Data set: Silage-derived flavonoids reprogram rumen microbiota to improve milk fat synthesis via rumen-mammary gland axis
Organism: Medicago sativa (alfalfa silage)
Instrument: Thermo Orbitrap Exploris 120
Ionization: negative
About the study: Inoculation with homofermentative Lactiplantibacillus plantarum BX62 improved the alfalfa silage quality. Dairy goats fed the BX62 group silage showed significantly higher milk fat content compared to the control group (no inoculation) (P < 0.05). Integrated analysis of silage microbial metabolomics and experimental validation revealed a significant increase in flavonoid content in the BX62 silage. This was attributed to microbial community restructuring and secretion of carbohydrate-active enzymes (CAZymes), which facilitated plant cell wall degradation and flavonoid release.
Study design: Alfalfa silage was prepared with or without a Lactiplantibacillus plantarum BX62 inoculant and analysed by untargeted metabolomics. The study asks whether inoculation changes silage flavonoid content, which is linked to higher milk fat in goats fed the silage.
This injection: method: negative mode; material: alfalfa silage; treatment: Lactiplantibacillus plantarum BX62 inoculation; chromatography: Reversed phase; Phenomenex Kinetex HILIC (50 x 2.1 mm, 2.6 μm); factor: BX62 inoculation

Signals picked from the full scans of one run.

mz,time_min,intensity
223.028,5.13,3.5e6
570.877,5.13,2.7e6
114.169,5.13,1.7e6
502.955,5.13,1.4e6
500.958,5.13,1.4e6
662.919,5.13,1.1e6
532.923,5.13,1.1e6
601.889,5.13,1.0e6
894.202,5.13,8.0e6
529.230,5.13,6.9e6
874.391,5.13,2.2e6
83.489,5.13,2.0e6
599.892,5.13,1.9e6
90.612,5.13,1.6e6
603.439,5.13,1.1e6
83.377,5.14,4.6e6
567.461,5.14,3.2e6
597.895,5.14,2.8e6
371.315,5.14,2.1e6
714.408,5.14,1.9e6
337.164,5.14,1.5e6
609.470,5.14,1.4e6
606.485,5.14,1.3e6
823.409,5.14,1.3e6
1026.584,5.14,1.0e6
831.490,5.15,6.3e6
491.256,5.15,6.2e6
114.169,5.15,5.0e6
134.894,5.15,4.8e6
605.275,5.15,4.2e6
81.711,5.15,3.7e6
316.240,5.15,3.5e6
90.612,5.15,3.1e6
312.171,5.15,3.1e6
114.281,5.15,2.5e6
774.431,5.15,2.5e6
1129.538,5.15,2.4e6
507.367,5.15,2.1e6
815.458,5.15,2.1e6
579.498,5.15,1.9e6
821.534,5.15,1.8e6
564.267,5.15,1.6e6
136.891,5.15,1.4e6
90.723,5.15,1.4e6
463.297,5.15,1.2e6
579.947,5.15,1.2e6
861.547,5.15,1.2e6
631.856,5.15,1.1e6
267.090,5.15,1.0e6
745.499,5.15,7.0e6
607.456,5.15,3.4e6
983.515,5.15,1.8e6
591.461,5.15,1.4e6
469.351,5.15,1.3e6
200.858,5.15,9.8e5
365.245,5.16,7.3e6
758.436,5.16,5.4e6
698.412,5.16,4.3e6
389.289,5.16,3.0e6
1075.707,5.16,2.6e6
671.345,5.16,2.1e6
81.822,5.16,2.0e6
609.914,5.16,1.6e6
429.193,5.16,1.3e6
84.602,5.16,1.2e6
334.237,5.17,4.1e6
858.397,5.17,2.4e6
439.280,5.17,2.0e6
613.908,5.17,1.6e6
1010.589,5.17,1.2e6
415.305,5.17,1.2e6
365.281,5.17,2.4e6
611.911,5.17,2.0e6
577.950,5.17,1.9e6
575.953,5.17,1.6e6
609.507,5.17,1.5e6
633.853,5.17,1.1e6
674.937,5.17,1.1e6
708.898,5.17,1.0e6
412.260,5.18,5.3e6
391.260,5.18,5.3e6
978.653,5.18,4.7e6
767.592,5.18,2.4e6
1089.721,5.18,1.8e6
446.225,5.18,1.7e6
584.892,5.19,3.0e6
793.510,5.19,2.7e6
406.258,5.19,2.6e6
572.874,5.19,2.6e6
550.932,5.19,2.6e6
568.880,5.19,2.0e6
635.524,5.19,2.0e6
574.871,5.19,1.5e6
1076.785,5.19,1.2e6
602.840,5.19,1.1e6
608.832,5.19,1.1e6
499.269,5.19,1.1e6
620.464,5.19,1.1e6
301.120,5.19,1.1e6
781.607,5.19,5.5e6
446.326,5.19,4.9e6
719.484,5.19,2.9e6
301.034,5.19,2.6e6
582.896,5.19,2.2e6
618.853,5.19,2.1e6
606.835,5.19,1.7e6
579.282,5.19,1.2e6
490.255,5.19,1.2e6
557.456,5.19,1.1e6
445.221,5.20,5.9e6
379.157,5.20,4.1e6
473.310,5.20,3.7e6
586.889,5.20,2.6e6
493.388,5.20,2.2e6
552.928,5.20,2.0e6
841.510,5.20,1.8e6
598.908,5.20,1.7e6
702.475,5.20,1.6e6
686.533,5.20,1.3e6
616.856,5.20,1.3e6
516.970,5.20,1.3e6
355.320,5.20,9.8e5
378.263,5.20,7.3e6
813.492,5.20,5.3e6
548.934,5.20,2.0e6
604.837,5.20,1.8e6
596.910,5.20,1.1e6
369.299,5.21,5.0e6
533.253,5.21,2.6e6
421.225,5.21,2.3e6
283.067,5.21,2.1e6
1067.514,5.21,2.0e6
490.225,5.21,2.0e6
331.203,5.21,1.9e6
373.167,5.21,1.8e6
569.230,5.21,1.8e6
631.350,5.21,1.8e6
622.847,5.21,1.4e6
284.221,5.21,1.2e6
562.950,5.21,1.1e6
514.974,5.21,1.1e6
529.365,5.21,1.1e6
620.850,5.22,1.8e6
600.904,5.22,1.3e6
632.868,5.22,1.3e6
564.947,5.22,1.2e6
521.456,5.23,2.8e6
363.265,5.23,1.4e6
293.188,5.24,1.6e6
619.291,5.24,1.4e6
625.927,5.24,1.4e6
634.865,5.24,1.2e6
313.274,5.24,1.0e6
643.875,5.24,1.0e6
627.924,5.24,1.0e6
353.341,5.24,1.5e6
645.872,5.24,1.4e6
659.888,5.24,1.1e6
623.930,5.24,1.0e6
364.248,5.25,1.0e6
533.456,5.26,1.9e6
766.521,5.26,1.7e6
267.232,5.27,8.0e6
507.440,5.27,3.4e6
623.406,5.27,2.0e6
340.284,5.27,1.3e6
645.128,5.27,2.0e6
587.430,5.27,1.8e6
289.193,5.27,1.2e6
672.147,5.27,1.2e6
515.349,5.29,1.6e6
650.425,5.29,1.4e6
555.440,5.29,1.7e6
591.417,5.29,1.7e6
293.247,5.30,1.7e6
414.276,5.31,1.9e6
513.235,5.31,1.5e6
441.295,5.31,1.4e6
487.280,5.32,4.3e6
378.300,5.32,3.8e6
455.311,5.33,5.9e6
101.933,5.33,5.2e6
524.209,5.33,1.4e6
492.240,5.33,1.0e6
460.261,5.33,5.0e6
363.266,5.33,1.8e6
495.367,5.33,1.6e6
334.222,5.34,7.0e6
590.450,5.34,1.5e6
664.549,5.35,7.8e6
371.151,5.35,3.8e6
529.445,5.35,2.2e6
650.534,5.35,1.4e6
291.208,5.35,6.3e6
696.518,5.35,6.2e6
943.696,5.35,4.5e6
1153.538,5.35,3.0e6
90.723,5.35,2.9e6
76.165,5.35,2.4e6
621.471,5.35,2.3e6
